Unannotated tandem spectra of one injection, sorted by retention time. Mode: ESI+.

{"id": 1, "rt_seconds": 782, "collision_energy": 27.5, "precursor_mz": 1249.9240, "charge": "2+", "mz": [627.5348, 628.5417, 650.5876, 651.5923, 751.5308, 774.5786, 775.5876, 810.6033, 811.6062, 833.6535], "intensity": [73.2, 18.4, 83.6, 25.6, 51.6, 73.2, 27.9, 100.0, 27.1, 39.2]}

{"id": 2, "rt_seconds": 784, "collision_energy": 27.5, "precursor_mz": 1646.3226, "mz": [146.9821, 650.5929, 651.5916, 652.5961, 774.5821, 775.5848, 776.5897, 834.6638, 1068.9336, 1574.8739], "intensity": [28.6, 70.3, 100.0, 25.3, 60.7, 59.8, 25.6, 21.3, 20.3, 18.6]}

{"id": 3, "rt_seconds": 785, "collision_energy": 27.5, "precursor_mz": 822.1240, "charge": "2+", "mz": [131.2329, 144.7278, 146.9819, 184.0736, 240.0025, 441.3007, 639.5373, 680.8832, 683.9935, 975.9449], "intensity": [6.1, 4.8, 19.1, 100.0, 7.0, 8.2, 30.2, 9.9, 9.4, 9.7]}

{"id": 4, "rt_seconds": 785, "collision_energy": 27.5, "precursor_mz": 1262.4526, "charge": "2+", "mz": [628.5273, 650.5884, 651.5882, 751.5279, 774.5790, 775.5907, 810.6030, 833.6520, 834.6606, 1040.7161], "intensity": [11.6, 100.0, 49.5, 23.0, 72.6, 32.2, 36.1, 47.2, 33.5, 12.7]}

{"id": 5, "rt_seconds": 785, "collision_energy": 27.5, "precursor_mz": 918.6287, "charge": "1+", "mz": [65.0400, 86.0965, 91.9538, 124.0080, 146.9823, 650.5881, 774.5750, 833.6575], "intensity": [19.0, 22.4, 63.3, 17.7, 36.3, 100.0, 57.0, 33.0]}

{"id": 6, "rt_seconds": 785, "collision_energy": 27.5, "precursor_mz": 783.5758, "mz": [86.0966, 91.9524, 146.9824, 184.0739, 185.0773, 298.7002, 336.8990], "intensity": [4.5, 17.8, 12.5, 100.0, 11.3, 4.2, 4.0]}

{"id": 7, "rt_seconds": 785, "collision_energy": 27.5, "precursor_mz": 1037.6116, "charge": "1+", "mz": [86.0968, 91.9536, 146.9826, 650.5877, 710.4769, 763.9186, 774.5764, 833.6467, 931.2990], "intensity": [21.5, 32.1, 18.2, 100.0, 10.3, 9.2, 75.7, 24.8, 9.7]}

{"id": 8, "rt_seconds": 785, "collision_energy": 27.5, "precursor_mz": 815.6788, "mz": [184.0740, 185.0776], "intensity": [100.0, 13.8]}

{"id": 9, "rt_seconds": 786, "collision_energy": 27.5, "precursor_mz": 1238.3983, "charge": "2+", "mz": [605.5543, 627.5388, 650.5842, 751.5317, 774.5806, 810.6061, 811.6016, 1405.5947, 1629.4921, 2160.5508], "intensity": [27.2, 64.6, 30.9, 46.1, 41.1, 100.0, 28.8, 21.6, 22.6, 21.1]}

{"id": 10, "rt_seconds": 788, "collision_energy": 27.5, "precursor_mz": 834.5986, "mz": [86.0967, 146.9822, 184.0740, 650.5883, 651.5908, 775.5831], "intensity": [25.0, 25.8, 21.5, 11.7, 100.0, 27.5]}

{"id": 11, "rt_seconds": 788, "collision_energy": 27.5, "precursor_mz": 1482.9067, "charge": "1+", "mz": [126.0559, 129.1176, 146.9818, 186.0773, 204.0873, 262.2548, 384.4620, 424.1939, 651.5964], "intensity": [22.8, 22.0, 21.2, 65.6, 100.0, 54.0, 23.2, 21.1, 22.8]}

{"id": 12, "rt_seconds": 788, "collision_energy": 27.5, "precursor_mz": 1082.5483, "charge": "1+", "mz": [86.0969, 91.9520, 146.9827, 391.3683, 440.4686, 605.5480, 627.5344, 683.8519, 751.5292, 810.5988], "intensity": [27.8, 94.4, 100.0, 27.6, 28.1, 30.0, 70.9, 28.3, 77.5, 85.0]}

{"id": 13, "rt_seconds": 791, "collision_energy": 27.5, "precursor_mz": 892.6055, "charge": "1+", "mz": [86.0972, 91.9519, 146.9825, 184.0747, 269.0625, 461.5219, 605.5535, 627.5334, 651.5870, 751.5306], "intensity": [23.5, 96.1, 100.0, 71.0, 20.6, 19.5, 31.4, 57.9, 39.4, 41.4]}

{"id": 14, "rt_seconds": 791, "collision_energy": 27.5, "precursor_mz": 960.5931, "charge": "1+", "mz": [73.0763, 86.0968, 91.9489, 101.9908, 146.9828, 216.9390, 453.2215, 601.5154, 627.5329, 810.5989], "intensity": [32.7, 50.0, 54.4, 44.6, 100.0, 44.2, 42.8, 56.3, 72.5, 59.6]}

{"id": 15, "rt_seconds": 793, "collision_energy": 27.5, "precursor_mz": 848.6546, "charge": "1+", "mz": [86.0966, 91.9480, 91.9534, 146.9824, 184.0740, 665.5449], "intensity": [9.3, 4.5, 5.6, 15.9, 100.0, 8.9]}

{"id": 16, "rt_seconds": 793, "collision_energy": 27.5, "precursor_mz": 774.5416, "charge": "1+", "mz": [86.0967, 91.9487, 91.9545, 167.9802, 184.0737, 185.0773, 185.9914, 639.9333, 731.4980, 774.5406], "intensity": [7.4, 11.6, 6.8, 19.4, 100.0, 19.9, 11.2, 6.2, 6.2, 72.1]}

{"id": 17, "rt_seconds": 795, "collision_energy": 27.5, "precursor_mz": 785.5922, "mz": [184.0740], "intensity": [100.0]}

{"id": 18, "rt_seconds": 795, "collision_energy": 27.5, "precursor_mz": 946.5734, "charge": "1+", "mz": [86.0967, 91.9487, 91.9549, 146.9824, 300.3393, 432.6870, 605.5510, 627.5311, 751.5225, 810.5992], "intensity": [25.7, 45.0, 32.6, 100.0, 15.8, 18.0, 38.4, 54.7, 57.0, 17.6]}

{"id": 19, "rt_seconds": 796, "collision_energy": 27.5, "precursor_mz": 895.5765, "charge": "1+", "mz": [86.0965, 91.9480, 91.9542, 146.9819, 202.7963, 208.7624, 554.3280, 627.5325, 751.5273, 810.5966], "intensity": [27.2, 38.7, 81.6, 100.0, 21.3, 21.8, 28.6, 67.2, 29.1, 42.1]}

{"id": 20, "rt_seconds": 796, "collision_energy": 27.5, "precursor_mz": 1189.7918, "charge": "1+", "mz": [91.9521, 122.9444, 212.7715, 304.2187, 462.8502, 484.4904, 540.7575, 611.9141, 1117.0079, 1189.7925], "intensity": [48.2, 11.1, 11.3, 12.7, 12.0, 10.7, 12.3, 12.6, 14.5, 100.0]}

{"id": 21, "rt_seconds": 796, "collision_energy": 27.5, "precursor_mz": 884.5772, "mz": [70.0520, 90.0066, 91.9500, 120.9669, 205.9128, 222.0143, 240.2482, 242.9237, 373.3020, 477.7059], "intensity": [12.6, 16.2, 46.4, 22.7, 15.3, 100.0, 13.9, 13.9, 17.6, 14.3]}

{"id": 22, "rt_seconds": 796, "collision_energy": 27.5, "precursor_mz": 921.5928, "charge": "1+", "mz": [79.9897, 113.1222, 122.9357, 132.0010, 146.9818, 165.1667, 416.4836, 653.5440, 700.3866, 777.5362], "intensity": [27.6, 28.7, 30.3, 27.8, 100.0, 27.4, 30.6, 69.3, 29.8, 50.0]}

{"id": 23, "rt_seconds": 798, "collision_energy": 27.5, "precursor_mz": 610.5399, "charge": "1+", "mz": [80.0329, 91.9497, 103.9469, 299.2599, 331.3889, 346.3356, 354.3885, 358.2050, 610.5420], "intensity": [0.7, 2.7, 0.9, 1.1, 0.9, 1.7, 0.9, 0.8, 100.0]}

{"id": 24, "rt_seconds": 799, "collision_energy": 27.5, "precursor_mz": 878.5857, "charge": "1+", "mz": [86.0968, 91.9508, 146.9823, 423.2196, 605.5514, 627.5328, 751.5281, 810.5986], "intensity": [30.5, 12.1, 100.0, 4.1, 22.2, 57.9, 36.0, 29.2]}

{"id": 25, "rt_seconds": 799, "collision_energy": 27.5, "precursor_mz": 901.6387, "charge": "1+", "mz": [86.0970, 91.0507, 91.9531, 146.9830, 184.0747, 650.5879, 774.5792], "intensity": [20.4, 5.6, 21.2, 15.7, 26.7, 100.0, 40.1]}

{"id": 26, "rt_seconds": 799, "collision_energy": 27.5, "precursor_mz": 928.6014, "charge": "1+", "mz": [86.0967, 91.9493, 146.9823, 313.7618, 331.8738, 399.1222, 588.5949, 677.5491, 801.5358, 860.6125], "intensity": [16.5, 24.3, 47.0, 7.0, 6.7, 6.6, 6.8, 100.0, 16.2, 16.3]}

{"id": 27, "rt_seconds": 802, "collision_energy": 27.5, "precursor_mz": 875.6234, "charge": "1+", "mz": [86.0967, 91.9512, 104.9474, 146.9819, 184.0742, 185.0773, 370.3298, 624.5699, 748.5650, 807.6389], "intensity": [19.9, 37.6, 4.6, 18.2, 17.7, 5.1, 4.6, 100.0, 46.3, 11.1]}

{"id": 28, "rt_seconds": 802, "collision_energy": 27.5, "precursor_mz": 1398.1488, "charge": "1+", "mz": [146.9820, 270.2343, 306.9508, 605.5478, 627.5362, 751.5162, 775.5292, 779.5956, 810.5980, 1164.2847], "intensity": [99.5, 18.6, 17.7, 49.2, 100.0, 41.8, 21.9, 28.4, 46.7, 27.3]}

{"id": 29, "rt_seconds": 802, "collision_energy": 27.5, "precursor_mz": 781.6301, "mz": [86.0968, 91.9494, 133.0876, 146.9821, 184.0740, 185.0778, 285.7574, 568.8766, 653.4454, 684.9993], "intensity": [10.6, 13.6, 4.3, 13.3, 100.0, 11.1, 4.6, 4.9, 4.7, 5.4]}

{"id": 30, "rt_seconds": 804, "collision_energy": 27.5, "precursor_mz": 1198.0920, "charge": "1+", "mz": [610.5421], "intensity": [100.0]}

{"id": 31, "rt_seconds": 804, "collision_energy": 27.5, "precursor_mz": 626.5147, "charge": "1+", "mz": [91.9489, 91.9549, 118.9252, 262.2550, 340.9958, 497.2415, 509.7592], "intensity": [63.3, 47.9, 24.3, 100.0, 26.4, 24.9, 28.6]}

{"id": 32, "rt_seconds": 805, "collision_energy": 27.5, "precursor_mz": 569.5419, "mz": [57.0704, 67.0546, 69.0703, 71.0859, 81.0702, 85.1014, 91.9494, 95.0858, 121.1011, 569.5402], "intensity": [71.2, 36.8, 34.4, 59.8, 78.2, 33.0, 65.6, 100.0, 38.6, 84.3]}

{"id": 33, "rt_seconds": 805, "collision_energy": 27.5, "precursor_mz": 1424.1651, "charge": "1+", "mz": [116.1124, 143.8975, 146.9822, 181.2269, 305.0750, 653.5483, 711.3950, 836.6023, 861.5767], "intensity": [28.7, 26.0, 100.0, 32.5, 33.7, 74.6, 31.2, 31.6, 32.1]}

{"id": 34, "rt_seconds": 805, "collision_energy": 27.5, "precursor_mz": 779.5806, "mz": [91.9531, 119.0866, 269.7605, 476.8463], "intensity": [100.0, 32.7, 25.4, 30.9]}

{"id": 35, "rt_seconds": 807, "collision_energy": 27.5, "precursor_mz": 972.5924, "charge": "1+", "mz": [86.0971, 89.0599, 91.9482, 91.9542, 139.1265, 146.9828, 173.9573, 653.5502, 787.6579, 878.9608], "intensity": [37.5, 38.5, 63.9, 87.9, 41.8, 100.0, 36.6, 83.7, 44.5, 43.7]}

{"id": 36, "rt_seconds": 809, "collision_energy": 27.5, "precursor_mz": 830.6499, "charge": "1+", "mz": [91.9502, 96.0198, 156.9607, 184.0752, 291.1477, 327.1882, 650.5844, 828.0255, 830.6511], "intensity": [2.1, 0.7, 0.6, 2.0, 0.8, 0.7, 0.8, 0.8, 100.0]}

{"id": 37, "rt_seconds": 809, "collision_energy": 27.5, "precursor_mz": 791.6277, "mz": [91.9485, 184.0739, 185.0775, 186.0782, 252.2692, 262.2529, 263.2569, 264.2693, 265.2729, 282.2786], "intensity": [8.0, 100.0, 27.6, 21.5, 9.7, 20.5, 7.3, 88.2, 60.4, 7.7]}

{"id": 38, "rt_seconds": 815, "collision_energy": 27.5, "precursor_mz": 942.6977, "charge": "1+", "mz": [91.9517, 146.9833, 219.1746, 316.1302, 361.2756, 521.5861, 539.8972, 667.6170, 904.7554, 920.5737], "intensity": [100.0, 21.2, 35.9, 21.9, 51.4, 22.0, 26.4, 26.9, 26.6, 23.6]}

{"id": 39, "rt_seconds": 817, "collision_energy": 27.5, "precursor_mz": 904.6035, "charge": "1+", "mz": [86.0966, 91.9531, 146.9823, 631.5699, 653.4495, 653.5498, 777.5436, 836.6166], "intensity": [39.7, 13.9, 100.0, 21.5, 6.6, 89.0, 40.6, 32.8]}

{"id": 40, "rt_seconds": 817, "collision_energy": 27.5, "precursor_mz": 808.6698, "mz": [86.0968, 91.9485, 91.9544, 146.9821, 184.0739, 264.2695, 603.5387, 624.5717, 625.5715, 749.5598], "intensity": [42.9, 16.2, 13.2, 93.9, 100.0, 29.2, 15.9, 14.5, 42.5, 16.9]}

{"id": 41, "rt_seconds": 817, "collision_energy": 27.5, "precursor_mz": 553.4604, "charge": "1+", "mz": [91.9519, 128.1680, 215.8701, 553.4586], "intensity": [78.6, 25.1, 31.5, 100.0]}

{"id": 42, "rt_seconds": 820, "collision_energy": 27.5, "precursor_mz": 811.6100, "mz": [86.0967, 184.0739], "intensity": [4.4, 100.0]}

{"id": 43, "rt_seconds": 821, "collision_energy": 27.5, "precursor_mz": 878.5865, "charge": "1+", "mz": [86.0967, 91.9476, 91.9537, 94.8629, 146.9824, 161.0438, 308.1900, 605.5450, 627.5287, 810.5883], "intensity": [35.0, 34.2, 66.7, 16.6, 100.0, 18.1, 17.7, 24.3, 75.7, 51.0]}

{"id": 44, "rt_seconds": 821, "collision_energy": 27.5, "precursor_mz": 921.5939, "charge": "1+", "mz": [86.0967, 91.9474, 91.9539, 146.9820, 370.9803, 653.5505, 670.6128, 777.5403, 836.6151], "intensity": [36.7, 61.3, 100.0, 99.8, 30.4, 50.5, 60.5, 43.0, 48.1]}

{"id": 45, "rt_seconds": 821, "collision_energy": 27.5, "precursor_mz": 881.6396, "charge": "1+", "mz": [66.9652, 70.0804, 79.0091, 91.9507, 227.1963, 261.0869, 274.9087, 289.9489, 450.4147, 533.8557], "intensity": [23.7, 18.0, 20.2, 100.0, 20.7, 24.0, 22.4, 21.5, 25.1, 23.6]}

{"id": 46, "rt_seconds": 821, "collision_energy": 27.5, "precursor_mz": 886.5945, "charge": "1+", "mz": [91.9527, 108.1113, 118.9116, 120.9666, 124.0378, 136.8420, 222.0145, 232.0875, 249.0939, 687.5689], "intensity": [29.3, 9.4, 8.6, 19.0, 13.4, 8.4, 100.0, 9.3, 9.2, 11.1]}

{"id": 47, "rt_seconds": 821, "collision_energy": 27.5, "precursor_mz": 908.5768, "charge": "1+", "mz": [91.9519, 200.1215, 228.8982, 448.2095, 747.1617, 908.5788], "intensity": [36.6, 13.4, 13.1, 15.4, 13.6, 100.0]}

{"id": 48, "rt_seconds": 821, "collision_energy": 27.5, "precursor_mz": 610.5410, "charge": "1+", "mz": [91.9504, 91.9558, 138.9431, 140.0149, 215.0892, 228.0138, 392.0249, 488.5829, 610.5398], "intensity": [75.5, 25.9, 21.5, 27.4, 26.7, 25.7, 25.8, 26.0, 100.0]}

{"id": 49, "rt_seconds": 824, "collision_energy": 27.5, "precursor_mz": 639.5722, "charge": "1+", "mz": [67.0545, 71.0857, 81.0702, 85.1015, 91.9516, 95.0857, 97.0651, 119.0859, 121.1018, 335.3326], "intensity": [57.4, 36.4, 71.0, 36.8, 100.0, 54.8, 46.7, 40.3, 36.9, 64.7]}

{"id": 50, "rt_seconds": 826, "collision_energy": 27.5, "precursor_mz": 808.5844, "mz": [86.0968, 91.9517, 101.9765, 146.9826, 184.0737, 603.5368, 625.5053, 625.5881, 724.7384, 793.7318], "intensity": [53.3, 40.6, 8.7, 88.2, 100.0, 14.3, 18.3, 15.0, 9.8, 10.0]}

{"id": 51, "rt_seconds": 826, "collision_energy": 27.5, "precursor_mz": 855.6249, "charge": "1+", "mz": [91.9502, 120.0800, 129.1192, 137.9525, 317.3228, 395.7645, 452.1913, 536.6218, 672.6196, 762.3630], "intensity": [100.0, 29.7, 26.5, 23.4, 27.9, 25.0, 23.2, 27.7, 31.1, 27.1]}

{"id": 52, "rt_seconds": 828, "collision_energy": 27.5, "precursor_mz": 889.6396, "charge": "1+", "mz": [70.9538, 86.0966, 87.1060, 91.9494, 111.0183, 146.9823, 537.8057, 638.5865, 762.5809, 821.6454], "intensity": [4.8, 26.4, 4.3, 17.9, 4.5, 20.1, 5.0, 100.0, 71.7, 16.1]}

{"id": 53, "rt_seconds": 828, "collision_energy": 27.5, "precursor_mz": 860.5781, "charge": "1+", "mz": [61.9312, 91.9493, 91.9552, 120.9667, 146.9821, 175.9884, 222.0142, 677.5422], "intensity": [6.2, 15.8, 14.5, 17.1, 13.5, 6.2, 100.0, 12.3]}

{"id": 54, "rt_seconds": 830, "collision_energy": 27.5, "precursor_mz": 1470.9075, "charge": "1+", "mz": [126.0553, 138.0554, 144.0659, 168.0664, 186.0766, 204.0872, 264.2692, 282.2798, 290.0874, 618.6188], "intensity": [27.7, 19.1, 21.1, 11.3, 55.3, 100.0, 75.4, 8.5, 15.3, 14.7]}

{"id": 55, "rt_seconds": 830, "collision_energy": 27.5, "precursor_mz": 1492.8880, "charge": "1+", "mz": [982.7174, 1185.7997, 1448.8954], "intensity": [9.0, 100.0, 4.3]}

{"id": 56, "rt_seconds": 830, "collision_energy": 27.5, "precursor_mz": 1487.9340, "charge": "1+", "mz": [126.0554, 138.0553, 144.0659, 168.0653, 186.0766, 204.0872, 264.2693, 282.2814, 290.0876, 618.6220], "intensity": [17.1, 12.3, 16.7, 7.2, 53.6, 100.0, 64.5, 6.6, 13.7, 13.0]}

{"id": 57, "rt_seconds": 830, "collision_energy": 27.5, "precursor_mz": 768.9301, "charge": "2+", "mz": [184.0742, 352.0624, 506.6028, 640.5297, 768.9211, 891.6329, 1185.5510, 1185.7975, 1186.7856, 1514.8533], "intensity": [41.0, 72.8, 5.9, 6.1, 13.5, 6.2, 7.7, 100.0, 15.1, 10.0]}

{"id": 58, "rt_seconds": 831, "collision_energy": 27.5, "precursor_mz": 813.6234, "mz": [86.0967, 184.0740, 185.0770], "intensity": [4.3, 100.0, 4.4]}

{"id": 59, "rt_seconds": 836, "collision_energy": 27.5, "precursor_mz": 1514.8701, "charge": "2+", "mz": [352.0634, 401.5092, 982.7197, 1041.1199, 1185.7974, 1293.7697, 1496.8656, 1514.8740, 1662.1929, 2860.3447], "intensity": [15.2, 6.6, 10.9, 8.3, 100.0, 9.9, 14.3, 36.1, 9.2, 10.5]}

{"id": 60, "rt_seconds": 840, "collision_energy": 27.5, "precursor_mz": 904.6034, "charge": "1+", "mz": [86.0968, 91.9516, 125.0684, 146.9821, 182.1955, 634.7836, 653.5515, 777.5428, 779.6368, 841.8660], "intensity": [47.3, 60.3, 17.8, 77.9, 20.4, 16.9, 100.0, 36.5, 18.4, 18.3]}

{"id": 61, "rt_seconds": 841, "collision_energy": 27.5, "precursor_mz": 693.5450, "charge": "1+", "mz": [77.0600, 91.9540, 257.1763, 582.8574, 693.5434], "intensity": [5.8, 19.4, 6.1, 7.3, 100.0]}

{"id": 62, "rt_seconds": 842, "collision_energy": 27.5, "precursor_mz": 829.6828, "mz": [91.9494, 184.0739], "intensity": [6.1, 100.0]}

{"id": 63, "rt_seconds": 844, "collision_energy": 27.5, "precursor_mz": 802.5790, "mz": [184.0740], "intensity": [100.0]}

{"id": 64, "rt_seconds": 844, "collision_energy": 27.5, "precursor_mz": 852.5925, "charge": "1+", "mz": [60.0140, 86.0972, 91.9483, 91.9543, 120.9665, 184.0739, 583.6429, 669.5989, 710.4980, 719.2203], "intensity": [10.3, 13.1, 21.3, 20.7, 11.6, 100.0, 10.4, 11.7, 9.6, 10.8]}

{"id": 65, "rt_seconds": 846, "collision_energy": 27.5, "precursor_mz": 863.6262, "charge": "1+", "mz": [80.9291, 86.0967, 91.9514, 146.9822, 179.8445, 184.0734, 347.7375, 492.5078, 612.5726, 736.5637], "intensity": [21.1, 26.6, 81.3, 32.8, 20.9, 21.8, 18.9, 18.9, 100.0, 83.8]}

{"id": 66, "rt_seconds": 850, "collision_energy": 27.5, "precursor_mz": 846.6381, "mz": [86.0968, 91.9517, 146.9823, 184.0739, 663.5665], "intensity": [9.5, 4.3, 6.5, 100.0, 4.0]}

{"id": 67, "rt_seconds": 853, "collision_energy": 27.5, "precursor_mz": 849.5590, "mz": [184.0740, 185.0776, 849.5554], "intensity": [100.0, 11.3, 5.3]}

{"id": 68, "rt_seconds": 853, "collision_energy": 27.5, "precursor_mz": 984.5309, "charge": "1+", "mz": [91.9496, 144.0908, 157.9527, 167.9805, 185.9908, 366.2966, 628.3912, 845.4901, 848.5566], "intensity": [14.9, 4.3, 4.4, 11.9, 5.8, 4.7, 5.1, 5.1, 100.0]}

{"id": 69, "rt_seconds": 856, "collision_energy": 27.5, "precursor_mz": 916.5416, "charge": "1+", "mz": [67.0778, 91.9503, 167.9811, 195.1910, 200.9297, 805.5048, 848.5541], "intensity": [4.4, 23.9, 11.1, 5.5, 5.3, 7.9, 100.0]}

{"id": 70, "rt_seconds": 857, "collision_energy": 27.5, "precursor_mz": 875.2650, "mz": [91.9524, 184.0739, 185.0773, 216.9124, 287.1447, 368.3326, 656.8677, 794.0353, 823.0268], "intensity": [15.5, 100.0, 5.1, 4.4, 4.6, 4.4, 4.4, 4.7, 4.4]}

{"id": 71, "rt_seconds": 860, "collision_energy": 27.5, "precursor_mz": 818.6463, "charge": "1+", "mz": [91.9532, 184.0741, 818.6521], "intensity": [6.5, 100.0, 57.5]}

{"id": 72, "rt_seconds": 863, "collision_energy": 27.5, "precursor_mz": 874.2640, "mz": [69.0565, 91.9516, 184.0740, 195.2471, 330.3772, 484.9349, 776.2277], "intensity": [7.1, 36.0, 100.0, 8.1, 7.6, 9.0, 7.9]}

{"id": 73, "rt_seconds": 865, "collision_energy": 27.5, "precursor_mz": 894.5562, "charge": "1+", "mz": [90.0690, 91.9493, 91.9554, 128.1533, 143.1087, 253.2019, 275.0429, 564.5165, 792.3228, 826.5725], "intensity": [9.7, 33.3, 18.7, 9.7, 11.0, 9.0, 10.1, 10.9, 13.0, 100.0]}

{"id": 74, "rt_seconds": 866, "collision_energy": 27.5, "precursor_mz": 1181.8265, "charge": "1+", "mz": [91.9513, 186.0768, 204.0866, 470.8927, 595.9956, 636.6256, 685.4409, 721.6981, 831.8159, 1130.4363], "intensity": [100.0, 30.1, 33.2, 16.2, 17.1, 31.9, 16.6, 16.3, 18.5, 19.6]}

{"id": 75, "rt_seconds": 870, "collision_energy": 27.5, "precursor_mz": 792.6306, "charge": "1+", "mz": [91.9526, 158.8988, 184.0739, 236.2840, 274.8995, 792.6342], "intensity": [12.6, 7.4, 87.5, 7.1, 7.4, 100.0]}

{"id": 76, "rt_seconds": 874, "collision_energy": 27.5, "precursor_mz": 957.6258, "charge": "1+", "mz": [91.9495, 146.9823, 269.2054, 358.7188, 515.2451, 516.7731, 638.5829, 664.1401, 762.5748, 867.6224], "intensity": [55.7, 21.1, 17.2, 16.8, 17.7, 18.4, 100.0, 17.0, 49.7, 19.1]}

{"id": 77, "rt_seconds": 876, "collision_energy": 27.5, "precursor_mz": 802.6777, "mz": [184.0740, 185.0776, 186.0778, 622.6135], "intensity": [100.0, 8.8, 5.5, 4.5]}

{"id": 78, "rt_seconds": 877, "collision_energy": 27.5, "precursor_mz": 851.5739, "mz": [167.9807, 184.0740, 185.0778, 851.5740], "intensity": [4.4, 100.0, 11.6, 11.5]}

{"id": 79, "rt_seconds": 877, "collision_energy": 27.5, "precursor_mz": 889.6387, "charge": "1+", "mz": [86.0968, 91.9483, 91.9543, 146.9818, 301.9950, 440.7947, 570.3759, 638.5860, 762.5773, 821.6456], "intensity": [19.6, 11.8, 14.6, 15.5, 8.1, 8.1, 7.4, 100.0, 56.4, 9.8]}

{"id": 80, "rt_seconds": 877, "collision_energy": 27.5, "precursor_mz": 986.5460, "mz": [91.9489, 91.9544, 142.0272, 167.9802, 219.1751, 341.3060, 627.5369, 708.3156, 725.1730, 850.5710], "intensity": [9.1, 9.0, 7.0, 12.1, 21.1, 40.1, 56.4, 5.4, 6.7, 100.0]}

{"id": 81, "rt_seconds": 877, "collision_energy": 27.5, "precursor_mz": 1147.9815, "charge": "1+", "mz": [91.9498, 131.8949, 141.0169, 309.2740, 405.3828, 553.4597, 617.5136, 828.2858], "intensity": [9.4, 8.1, 7.5, 8.9, 8.6, 13.7, 100.0, 8.2]}

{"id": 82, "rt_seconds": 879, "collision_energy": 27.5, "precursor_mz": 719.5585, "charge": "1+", "mz": [91.9529, 104.0961, 128.9270, 184.0743, 186.1024, 216.0830, 369.4141, 406.2379, 665.3288, 719.5510], "intensity": [100.0, 25.0, 27.8, 80.0, 23.8, 25.4, 27.5, 29.2, 26.0, 82.7]}

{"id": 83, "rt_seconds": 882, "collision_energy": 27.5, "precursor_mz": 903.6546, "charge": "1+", "mz": [86.0967, 91.9524, 146.9822, 652.6025, 776.5956, 835.6686], "intensity": [21.4, 7.0, 15.1, 100.0, 61.1, 14.8]}

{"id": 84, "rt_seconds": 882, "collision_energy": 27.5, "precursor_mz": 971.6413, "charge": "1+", "mz": [86.0967, 91.9485, 91.9545, 146.9824, 245.9001, 612.9520, 652.6021, 770.9136, 776.6001, 835.6600], "intensity": [32.7, 12.6, 9.8, 13.4, 5.3, 5.4, 100.0, 6.0, 63.8, 16.3]}

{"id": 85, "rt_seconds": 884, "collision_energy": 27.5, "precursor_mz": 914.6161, "mz": [71.0859, 91.9501, 91.9555, 102.0349, 146.9823, 441.3072, 493.1629, 663.5703, 787.5639], "intensity": [26.2, 100.0, 48.4, 29.1, 41.1, 35.4, 28.0, 48.4, 74.3]}

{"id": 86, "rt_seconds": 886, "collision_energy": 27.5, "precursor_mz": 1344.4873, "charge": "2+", "mz": [511.5380, 575.9800, 652.6014, 653.6072, 713.1234, 776.5953, 777.5931, 835.6690, 836.6694, 1021.2728], "intensity": [5.0, 6.6, 92.1, 21.7, 6.6, 100.0, 24.1, 80.4, 25.8, 6.5]}

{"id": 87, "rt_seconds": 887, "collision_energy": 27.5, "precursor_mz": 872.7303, "mz": [86.0967, 91.9528, 146.9824, 184.0734, 201.1290, 210.8090, 309.2791, 369.4121, 689.5822, 813.5795], "intensity": [47.9, 89.5, 72.3, 100.0, 31.2, 22.3, 22.5, 23.9, 80.6, 35.8]}

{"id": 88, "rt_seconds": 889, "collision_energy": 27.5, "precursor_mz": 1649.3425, "mz": [146.9822, 652.6024, 653.6060, 776.5954, 777.5983, 835.6688, 836.6718], "intensity": [8.3, 100.0, 56.6, 70.5, 41.5, 27.0, 18.2]}

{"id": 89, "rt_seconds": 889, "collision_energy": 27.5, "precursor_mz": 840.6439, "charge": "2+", "mz": [184.0739, 612.6093, 768.0609, 781.6009, 1410.5507], "intensity": [100.0, 8.7, 4.2, 5.8, 4.1]}

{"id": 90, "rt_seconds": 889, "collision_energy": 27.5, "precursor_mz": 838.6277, "mz": [86.0967, 87.1001, 91.9497, 146.9823, 184.0739, 653.6054, 654.6098, 655.6138, 778.6077, 779.6074], "intensity": [35.4, 8.2, 7.5, 34.5, 28.0, 25.0, 36.0, 100.0, 9.9, 40.7]}

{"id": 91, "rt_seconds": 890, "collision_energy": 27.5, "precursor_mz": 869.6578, "mz": [73.8956, 91.9472, 91.9527, 100.1201, 125.9701, 184.0735, 245.7850, 268.8197, 373.6869, 389.7476], "intensity": [16.7, 26.5, 73.6, 13.9, 16.0, 100.0, 18.0, 20.3, 15.5, 16.1]}

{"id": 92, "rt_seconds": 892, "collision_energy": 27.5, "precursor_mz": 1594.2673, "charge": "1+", "mz": [184.0739, 185.0769, 652.6036, 683.8370, 776.5932, 802.1664, 837.8743, 938.5506, 1301.0765], "intensity": [100.0, 7.1, 8.6, 4.1, 4.6, 4.9, 4.2, 4.2, 4.1]}

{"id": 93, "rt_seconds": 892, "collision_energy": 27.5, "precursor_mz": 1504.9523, "mz": [126.0554, 138.0554, 144.0663, 186.0770, 204.0875, 205.0909, 264.2694, 265.2719, 290.0888, 1328.3724], "intensity": [24.2, 28.0, 18.2, 52.3, 100.0, 29.1, 42.1, 42.1, 13.3, 12.3]}

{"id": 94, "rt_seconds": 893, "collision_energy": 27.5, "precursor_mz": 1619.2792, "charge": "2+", "mz": [652.6050, 653.6091, 776.6006, 777.6028, 821.7217, 835.6688, 836.6722], "intensity": [95.7, 43.3, 100.0, 36.0, 20.5, 96.4, 51.2]}

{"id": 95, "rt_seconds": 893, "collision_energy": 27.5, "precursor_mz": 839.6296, "mz": [69.0829, 86.0971, 87.1006, 91.9502, 146.9820, 184.0739, 654.6094, 655.6090, 656.6227, 780.5968], "intensity": [8.1, 31.9, 9.0, 70.2, 87.6, 100.0, 16.5, 20.0, 48.6, 23.9]}

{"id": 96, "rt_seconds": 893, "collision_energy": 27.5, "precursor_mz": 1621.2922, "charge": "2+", "mz": [280.5493, 404.9987, 426.8924, 496.9851, 652.6087, 653.6125, 776.5958, 777.5925, 835.6738, 836.6617], "intensity": [19.0, 20.7, 17.4, 20.1, 100.0, 24.4, 67.6, 44.4, 60.6, 27.5]}

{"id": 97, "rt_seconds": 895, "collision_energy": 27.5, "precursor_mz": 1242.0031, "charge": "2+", "mz": [652.6024, 653.6053, 776.5950, 777.5983, 835.6690, 836.6714], "intensity": [99.8, 33.4, 100.0, 34.9, 52.5, 21.2]}

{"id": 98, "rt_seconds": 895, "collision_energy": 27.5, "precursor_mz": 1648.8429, "mz": [146.9823, 652.6023, 653.6062, 776.5950, 777.5993, 835.6685], "intensity": [5.9, 100.0, 8.0, 73.9, 6.7, 27.2]}

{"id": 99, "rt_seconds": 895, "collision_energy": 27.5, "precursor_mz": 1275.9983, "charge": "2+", "mz": [652.6025, 653.6056, 654.6154, 776.5955, 777.5991, 778.5956, 835.6703, 836.6721, 837.6702, 1595.2289], "intensity": [100.0, 61.1, 6.5, 93.4, 64.8, 11.0, 68.3, 46.7, 9.1, 4.0]}

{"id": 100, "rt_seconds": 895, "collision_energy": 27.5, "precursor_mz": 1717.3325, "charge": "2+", "mz": [652.6021, 653.6078, 776.5956, 777.6000, 835.6693, 836.6708, 1173.8790, 1648.3851, 1891.7330, 2198.8452], "intensity": [78.2, 34.1, 100.0, 50.8, 94.5, 53.1, 4.2, 4.1, 4.3, 4.6]}

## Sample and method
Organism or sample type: Mus musculus
Acquired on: Thermo Q Exactive Orbitrap
Run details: material: blood plasma; medium: control diet; treatment: dimethyl fumarate; diet: ctrl; chromatography: Reversed phase; Thermo Acclaim C30 (150 x 2.1mm,3um); sample source: Plasma
Title: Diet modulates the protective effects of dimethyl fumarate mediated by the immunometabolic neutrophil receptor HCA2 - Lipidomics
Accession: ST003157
